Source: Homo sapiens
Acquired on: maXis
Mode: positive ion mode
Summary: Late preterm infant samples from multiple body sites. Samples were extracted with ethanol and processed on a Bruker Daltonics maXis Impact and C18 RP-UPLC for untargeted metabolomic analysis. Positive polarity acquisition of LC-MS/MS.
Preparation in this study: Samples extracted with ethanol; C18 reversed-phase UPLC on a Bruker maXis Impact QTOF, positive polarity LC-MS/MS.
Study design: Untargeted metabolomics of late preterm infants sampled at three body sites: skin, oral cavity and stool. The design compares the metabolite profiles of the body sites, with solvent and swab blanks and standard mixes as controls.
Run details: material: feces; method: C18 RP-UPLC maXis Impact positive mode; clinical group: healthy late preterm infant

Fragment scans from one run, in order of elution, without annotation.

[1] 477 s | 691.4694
mz,intensity
184.0743,32
185.0701,5
337.1107,7
365.1395,6
689.4268,5
691.4708,100

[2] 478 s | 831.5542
mz,intensity
133.0889,1
307.2693,3
308.2686,5
309.2716,1
337.1086,1
831.5545,100

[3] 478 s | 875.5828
mz,intensity
307.2698,6
308.2703,4
337.1084,2
365.1387,2
875.5824,100

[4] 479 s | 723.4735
mz,intensity
184.0792,8
307.2665,2
337.1098,2
365.1452,2
721.5145,21
723.4762,100

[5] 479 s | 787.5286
mz,intensity
89.0626,1
184.0760,1
307.2679,3
308.2728,3
309.2739,1
337.1083,1
787.5300,100

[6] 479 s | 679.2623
mz,intensity
337.1096,43
338.1112,8
365.1412,100
366.1461,18
367.1442,4
677.4943,8

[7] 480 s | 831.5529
mz,intensity
307.2705,3
308.2745,2
337.1049,1
648.6423,1
831.5540,100

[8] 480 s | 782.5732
mz,intensity
89.0614,8
133.0876,12
307.2675,100
308.2716,22
782.5713,6

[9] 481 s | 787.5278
mz,intensity
184.0761,2
307.2673,2
308.2701,2
309.2808,1
337.1035,1
365.1385,1
784.5826,1
787.5288,100

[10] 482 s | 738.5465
mz,intensity
133.0882,6
177.1139,6
307.2674,100
308.2718,24
738.5473,5

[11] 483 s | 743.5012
mz,intensity
307.2671,3
337.1102,1
743.5009,100

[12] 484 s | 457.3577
mz,intensity
149.0646,2
215.0262,1
421.3512,5
422.3633,1
438.3562,2
455.3582,14
457.3560,100

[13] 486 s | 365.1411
mz,intensity
105.0346,11
243.1014,6
365.1406,100

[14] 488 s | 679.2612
mz,intensity
337.1096,49
338.1136,11
365.1408,100
366.1444,27

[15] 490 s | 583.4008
mz,intensity
267.1602,3
337.1037,6
558.0226,13
583.4012,100

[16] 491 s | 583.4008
mz,intensity
157.1081,4
337.1097,5
455.9973,4
558.0253,9
583.4014,100

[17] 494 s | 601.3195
mz,intensity
177.0287,2
179.0709,13
197.0810,2
259.0377,19
260.0407,3
315.1007,38
316.1029,6
365.1438,2
397.1110,2
443.1841,4
445.2017,3
471.1804,10
472.1837,2
499.2483,9
500.2531,2
501.2651,5
527.2466,13
528.2471,3
545.2573,18
546.2601,4
601.3191,100

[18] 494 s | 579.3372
mz,intensity
152.9985,9
162.9812,11
180.9923,55
199.0053,9
216.9928,6
219.0074,7
235.0032,39
237.0550,7
244.9888,20
262.9979,100
264.0023,9
275.0698,5
281.0079,6
291.0677,4
319.0629,14
337.1111,4
375.1230,5
393.1345,5
449.1996,7

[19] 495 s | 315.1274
mz,intensity
105.0348,42
149.0616,100
150.0644,10

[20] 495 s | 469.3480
mz,intensity
130.0667,5
132.0850,7
144.0838,5
146.0620,17
159.0933,30
188.0724,100
189.0743,11
205.1005,8

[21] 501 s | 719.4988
mz,intensity
184.0751,23
283.2661,4
337.1073,4
716.4724,35
716.9709,30
717.4738,14
717.9713,9
719.5005,100

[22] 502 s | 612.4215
mz,intensity
283.2671,4
315.1004,3
317.1763,2
337.1098,4
609.3475,16
610.3486,16
612.4233,100

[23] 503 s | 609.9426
mz,intensity
117.0915,62
283.2632,100
337.1111,39
338.1071,35

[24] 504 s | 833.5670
mz,intensity
133.0882,1
309.2827,4
310.2863,4
311.2894,1
337.1059,1
833.5701,100

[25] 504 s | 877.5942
mz,intensity
309.2855,7
310.2868,4
337.1171,1
874.6483,1
877.5947,100

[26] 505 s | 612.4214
mz,intensity
117.0939,2
283.2618,3
337.1090,4
609.2946,2
609.3510,13
609.4149,2
610.3488,8
612.4214,100

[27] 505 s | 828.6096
mz,intensity
89.0607,5
133.0871,14
309.2832,100
310.2862,21
811.5860,4
828.6151,11

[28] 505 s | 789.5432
mz,intensity
309.2826,3
310.2858,3
311.2881,1
789.5428,100

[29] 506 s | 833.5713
mz,intensity
177.1139,1
309.2811,4
310.2871,3
311.2913,1
337.1084,1
365.1478,1
833.5693,100

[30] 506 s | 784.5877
mz,intensity
89.0611,5
133.0874,8
309.2829,100
310.2859,20
784.5842,7

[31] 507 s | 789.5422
mz,intensity
89.0608,1
184.0771,1
309.2826,4
310.2877,3
311.2915,1
337.1133,1
605.5581,1
789.5430,100

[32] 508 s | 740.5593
mz,intensity
133.0871,7
309.2828,100
310.2870,20

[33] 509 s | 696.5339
mz,intensity
133.0877,7
309.2824,100
310.2855,21

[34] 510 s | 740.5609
mz,intensity
133.0878,9
309.2829,100
310.2874,18

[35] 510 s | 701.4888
mz,intensity
184.0760,1
309.2817,2
310.2864,1
311.2887,1
337.1067,1
365.1453,1
701.4893,100

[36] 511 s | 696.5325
mz,intensity
133.0882,6
309.2827,100
310.2868,23

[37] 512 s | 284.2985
mz,intensity
88.0770,11
102.0913,10
284.2994,100

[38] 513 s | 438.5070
mz,intensity
193.0145,26
194.0211,5
305.1443,5
306.1411,7
438.5085,100

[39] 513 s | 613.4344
mz,intensity
317.1745,5
337.1052,11
394.1167,8
610.3472,10
611.3431,7
611.4116,51
611.9185,33
613.4334,100

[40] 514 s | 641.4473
mz,intensity
337.1109,8
639.3920,5
641.4431,100

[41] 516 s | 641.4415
mz,intensity
117.0933,2
175.1392,2
337.1056,3
447.2984,2
505.3417,2
621.4269,3
641.4423,100

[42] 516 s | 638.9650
mz,intensity
117.0931,100
175.1311,30
297.2820,31
337.1088,73
389.2570,29
505.3438,32
563.3749,30
635.4992,37

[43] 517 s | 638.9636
mz,intensity
117.0921,70
157.1070,71
157.1317,56
175.1356,100
186.1252,84
233.1735,79
337.1078,75
389.2576,54
447.3001,61
563.3927,69

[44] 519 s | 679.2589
mz,intensity
337.1078,55
338.1106,10
365.1395,100
366.1448,26

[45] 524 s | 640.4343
mz,intensity
115.0772,15
337.1055,7
637.5303,6
638.5555,5
640.4355,100

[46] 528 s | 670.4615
mz,intensity
117.0920,2
175.1361,3
186.1263,4
337.1115,5
389.2545,4
447.2923,2
563.3790,2
621.4304,3
650.6088,2
670.4639,100

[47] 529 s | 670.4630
mz,intensity
117.0927,2
157.1075,1
175.1367,2
262.2531,1
313.1992,1
331.2245,1
337.1045,1
371.2475,1
389.2554,3
447.2978,1
505.3394,2
563.3789,2
631.1665,2
632.1721,2
650.6138,2
670.4628,100

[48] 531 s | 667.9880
mz,intensity
117.0920,84
157.1001,43
157.1246,42
175.1341,100
186.1246,79
233.1764,79
337.1057,53
371.2454,54
389.2573,68
390.2653,46
447.3000,63
505.3384,42
563.3768,96
622.4330,55
631.1717,51
632.1727,45
664.4661,46

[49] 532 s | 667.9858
mz,intensity
117.0922,99
157.1026,51
175.1344,65
233.1761,71
280.2661,68
337.1076,100
389.2582,61
447.3072,61
505.3340,92
563.3846,74
621.4186,68
650.6187,45

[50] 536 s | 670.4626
mz,intensity
115.0784,12
262.2556,13
337.1077,16
631.1737,12
667.4725,9
670.4598,100

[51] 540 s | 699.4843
mz,intensity
117.0928,3
175.1349,4
184.0750,61
313.1989,2
337.1086,4
389.2527,3
699.4847,100

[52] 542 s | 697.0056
mz,intensity
81.0335,26
117.0908,100
157.1065,37
175.1351,92
186.1268,55
233.1782,44
255.1625,39
331.2112,38
337.1076,61
371.2407,28
389.2508,61
390.2553,37
447.2907,62
448.3012,26
505.3401,64
563.3882,57
621.4293,37
679.4634,41
693.4543,33

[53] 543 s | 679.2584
mz,intensity
337.1081,46
338.1124,10
365.1405,100
366.1437,21

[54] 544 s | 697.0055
mz,intensity
81.0311,27
115.0751,26
117.0904,62
175.1341,46
184.0741,27
186.1257,65
233.1766,44
313.2061,24
337.1054,43
365.1429,24
371.2478,22
389.2542,29
390.2584,32
429.2956,34
447.2969,86
505.3376,100
563.3798,59
621.4219,32
679.4681,44
680.4737,28

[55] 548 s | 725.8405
mz,intensity
117.0918,11
175.1354,8
186.1248,5
313.1985,6
337.1029,10
342.2224,5
447.2968,7
467.3141,6
496.3342,8
505.3488,6
525.3615,5
542.4883,8
543.5034,4
563.3861,7
666.4938,6
667.4854,7
722.4746,5
725.8409,100

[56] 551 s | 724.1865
mz,intensity
99.0832,47
115.0787,56
117.0934,90
157.1248,45
175.1344,97
184.0752,51
233.1791,60
337.1062,68
389.2596,77
409.2699,69
438.2880,60
447.2948,42
467.3137,70
467.8203,51
496.3326,74
505.3450,100
542.4987,59
563.3859,81
621.4283,55
666.4927,47
679.4720,55
720.6321,44

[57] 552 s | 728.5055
mz,intensity
117.0921,3
175.1362,4
184.0750,5
186.1218,2
337.1075,3
389.2514,2
447.2981,5
448.3074,2
505.3409,3
563.3784,2
621.4263,2
666.4973,2
679.4637,2
724.9856,2
725.5057,36
725.8384,25
726.1743,26
726.5072,13
726.8442,6
728.5054,100

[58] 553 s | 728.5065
mz,intensity
117.0912,4
157.1063,1
184.0740,5
186.1257,1
233.1786,2
313.2016,2
331.2113,3
337.1024,2
389.2513,4
447.2968,3
448.3002,1
505.3427,4
563.3807,3
621.4241,2
679.4667,2
724.9756,2
725.5054,21
725.8382,21
726.1746,16
726.5043,7
726.8401,3
728.5046,100

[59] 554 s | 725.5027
mz,intensity
115.0750,8
117.0928,23
157.1061,14
157.1224,11
175.1357,20
186.1271,26
233.1774,10
331.2132,13
389.2543,19
390.2542,13
429.2913,8
438.2906,8
447.2941,31
467.8235,9
496.3337,12
505.3406,36
563.3819,30
621.4231,22
622.4263,11
679.4651,23
680.4716,11
725.5045,100

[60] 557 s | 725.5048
mz,intensity
115.0756,14
117.0925,22
157.1053,12
157.1240,7
175.1348,15
186.1258,15
215.1489,9
233.1767,10
337.1079,19
389.2539,19
409.2710,9
447.2980,30
448.2998,11
467.3172,8
467.8162,7
496.3406,10
505.3366,19
506.3461,7
563.3778,19
621.4188,9
679.4600,18
725.5059,100
